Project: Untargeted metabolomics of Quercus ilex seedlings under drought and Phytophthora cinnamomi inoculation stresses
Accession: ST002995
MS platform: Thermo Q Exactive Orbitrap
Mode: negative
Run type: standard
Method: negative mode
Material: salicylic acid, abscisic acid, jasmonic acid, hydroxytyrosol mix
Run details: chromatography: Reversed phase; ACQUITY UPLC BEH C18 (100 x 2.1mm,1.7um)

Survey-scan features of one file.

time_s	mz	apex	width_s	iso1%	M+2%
53	299.9419	2.2e5	4	-	-
53	230.9441	1.8e5	4	-	-
53	263.8710	1.7e5	4	-	-
53	239.9389	1.6e5	5	-	-
53	238.9805	1.1e5	3	-	-
54	250.9153	8.4e4	20	-	-
54	265.9385	8.2e4	3	-	-
55	215.0051	8.8e4	8	-	-
55	112.4206	5.5e5	3	-	-
55	196.8847	1.2e5	60	-	-
55	100.0040	7.7e4	43	-	-
55	161.9254	7.6e4	12	-	-
57	113.5556	8.3e5	3	-	-
57	112.4192	8.2e5	3	-	-
57	117.0192	3.7e5	28	-	-
57	97.4227	1.6e5	4	-	-
57	242.8937	1.3e5	11	-	-
57	175.0245	1.1e5	8	-	-
58	200.9329	3.4e5	223	-	-
58	156.9001	1.3e5	124	-	-
58	368.8240	1.0e5	14	-	-
58	208.9306	9.6e4	6	-	-
58	439.8334	8.9e4	30	-	-
58	242.8931	8.6e4	8	-	-
58	177.9566	7.8e4	13	-	-
59	96.9662	4.9e5	14	-	-
59	112.4219	3.4e5	4	-	-
60	159.8936	1.6e5	155	-	-
61	75.0086	6.6e5	20	-	-
61	112.9594	1.4e5	15	-	-
61	113.0126	1.4e5	7	-	-
61	110.9849	8.6e4	19	-	-
61	276.8836	7.6e4	9	-	-
62	324.8598	1.4e5	17	-	-
62	363.8449	9.1e4	116	-	-
62	186.9386	8.5e4	49	-	-
62	190.0144	7.7e4	15	-	-
63	102.9566	5.8e5	4	-	-
63	216.9186	3.9e5	86	-	-
63	113.5526	2.0e5	7	-	-
63	165.0553	1.1e5	39	-	-
63	330.8697	1.1e5	35	-	-
63	136.8922	1.0e5	66	-	-
63	362.8580	8.2e4	7	-	-
63	191.0559	7.8e4	96	-	-
64	112.4200	6.6e5	11	-	-
64	113.9844	9.4e4	16	-	-
64	197.9630	8.1e4	47	-	-
65	164.9474	2.1e5	76	-	-
65	160.8417	1.5e5	26	-	-
65	173.0816	9.2e4	36	-	-
65	216.8984	7.7e4	31	-	-
65	96.9665	4.7e5	17	-	-
65	487.7749	7.6e4	12	-	-
66	112.4211	6.0e5	7	-	-
66	96.5204	1.3e5	15	-	-
67	89.0243	9.9e5	3	-	-
67	91.4601	1.3e5	17	-	-
67	109.0291	8.8e4	15	-	-
67	161.9254	7.7e4	4	-	-
68	112.9704	1.9e5	16	-	-
68	248.9090	1.6e5	48	-	-
68	194.9672	8.5e4	29	-	-
69	136.8629	3.9e5	24	-	-
69	152.9043	3.0e5	202	-	-
69	130.9439	1.8e5	43	-	-
69	420.8401	1.2e5	29	-	-
69	202.9130	1.1e5	60	-	-
69	306.8973	1.0e5	46	-	-
69	307.8830	8.0e4	141	-	-
69	187.8731	7.9e4	14	-	-
69	113.5560	5.0e5	7	-	-
69	168.0423	2.9e5	9	-	-
69	149.0241	2.9e5	11	-	-
69	112.9474	2.5e5	21	-	-
69	235.0220	2.0e5	10	-	-
69	286.9933	1.5e5	10	-	-
69	162.8389	1.4e5	31	-	-
69	463.8037	1.4e5	77	-	-
69	124.0161	1.2e5	7	-	-
69	334.8505	1.2e5	30	-	-
69	164.8951	1.1e5	43	-	-
69	313.9727	1.0e5	7	-	-
69	205.0269	8.8e4	8	-	-
70	99.0087	1.7e5	150	-	-
70	267.0272	1.4e5	4	-	-
70	103.0148	1.1e5	98	-	-
70	208.9306	1.0e5	7	-	-
70	112.9635	9.4e4	17	-	-
71	137.0241	9.7e5	12	-	-
71	113.0243	4.2e5	10	-	-
71	163.0034	2.0e5	11	-	-
71	188.9328	1.7e5	310	-	-
72	98.9736	5.7e5	4	-	-
72	102.9566	5.4e5	12	-	-
72	96.9661	5.0e5	6	-	-
72	162.9822	2.2e5	215	-	-
72	284.8420	1.5e5	124	-	-
72	143.0347	1.4e5	10	-	-
72	365.8270	1.1e5	14	-	-
72	255.8218	8.5e4	56	-	-
72	207.8979	8.0e4	70	-	-
73	174.9467	3.0e5	177	-	-
73	341.8499	1.7e5	25	-	-
74	271.9209	1.8e5	6	-	-
74	227.9125	1.5e5	29	-	-
74	352.8713	8.6e4	5	-	-
74	337.8980	8.3e4	4	-	-
75	287.9155	7.1e5	6	-	-
75	235.9441	5.3e5	6	-	-
75	331.9319	2.4e5	6	-	-
75	349.9367	1.4e5	6	-	-
75	327.9732	1.4e5	4	-	-
75	253.9547	1.3e5	6	-	-
75	385.8921	1.3e5	6	-	-
75	225.9155	9.9e4	7	-	-
76	281.9495	9.8e5	6	-	-
76	98.9737	6.6e5	8	-	-
76	277.8866	1.5e5	6	-	-
76	233.9473	7.8e4	20	-	-
77	113.5554	7.7e5	5	-	-
77	112.4204	7.7e5	7	-	-
77	103.0398	1.7e5	24	-	-
77	339.8866	1.4e5	5	-	-
77	245.8623	9.9e4	129	-	-
77	348.8427	9.3e4	17	-	-
77	112.9533	7.7e4	15	-	-
78	87.0086	7.4e5	19	-	-
78	112.9951	2.9e5	3	-	-
78	78.9566	1.1e5	7	-	-
78	72.9930	8.8e4	73	-	-
78	413.8216	1.6e5	83	-	-
78	135.0449	9.3e4	6	-	-
78	146.9611	7.7e4	25	-	-
78	487.7750	7.5e4	13	-	-
79	112.4185	3.1e5	7	-	-
79	112.9995	1.8e5	11	-	-
79	102.9333	1.2e5	11	-	-
79	190.9043	1.0e5	42	-	-
79	176.9071	7.9e4	86	-	-
79	164.0351	7.8e4	33	-	-
79	275.0381	7.7e4	72	-	-
79	173.0453	7.6e4	33	-	-
80	102.9566	5.0e5	32	-	-
80	96.9663	5.0e5	9	-	-
80	434.8638	2.2e5	132	-	-
80	178.9399	8.6e4	69	-	-
81	195.8105	3.1e5	20	-	-
81	194.9370	2.6e5	92	-	-
81	146.0245	1.7e5	51	-	-
81	160.8924	1.7e5	115	-	-
81	199.9398	1.3e5	93	-	-
81	233.8816	8.9e4	65	-	-
82	113.5543	6.9e5	4	-	-
82	197.0452	1.2e5	11	-	-
82	286.9083	1.1e5	7	-	-
82	184.8894	8.7e4	127	-	-
83	112.4206	6.7e5	4	-	-
83	113.5474	9.4e4	22	-	-
83	393.8217	9.0e4	10	-	-
83	112.9593	1.6e5	15	-	-
83	117.0554	1.5e5	96	-	-
83	102.9334	1.3e5	21	-	-
83	141.0190	1.1e5	57	-	-
84	171.0660	9.6e4	12	-	-
85	113.0241	4.2e5	7	-	-
85	115.0396	2.0e5	117	-	-
85	199.0610	1.3e5	8	-	-
85	85.0042	1.2e5	59	-	-
85	105.0191	9.0e4	53	-	-
85	305.8844	7.7e4	19	-	-
86	89.0243	1.0e6	7	-	-
86	131.0348	1.9e5	74	-	-
86	168.9459	7.5e4	14	-	-
87	257.8189	1.1e5	17	-	-
87	196.9406	4.7e5	222	-	-
87	129.0191	1.9e5	163	-	-
87	237.9072	8.0e4	129	-	-
88	296.8709	1.9e5	109	-	-
88	197.8948	1.9e5	101	-	-
88	125.0241	1.6e5	231	-	-
88	194.0668	7.8e4	13	-	-
89	186.8652	2.9e5	150	-	-
89	281.8453	1.9e5	125	-	-
89	113.0113	1.7e5	20	-	-
90	101.0241	2.5e5	283	-	-
91	113.5547	6.8e5	5	-	-
91	238.8897	7.8e4	33	-	-
91	112.9941	3.0e5	8	-	-
91	155.8654	1.6e5	15	-	-
91	376.8319	8.6e4	85	-	-
91	96.9784	7.9e4	18	-	-
94	112.4198	6.6e5	5	-	-
94	96.5197	1.5e5	8	-	-
94	97.4225	1.4e5	8	-	-
94	179.8919	9.1e4	115	-	-
95	203.9058	2.2e5	120	-	-
95	112.4275	8.7e4	31	-	-
95	532.8404	8.0e4	17	-	-
96	129.9362	8.8e4	28	-	-
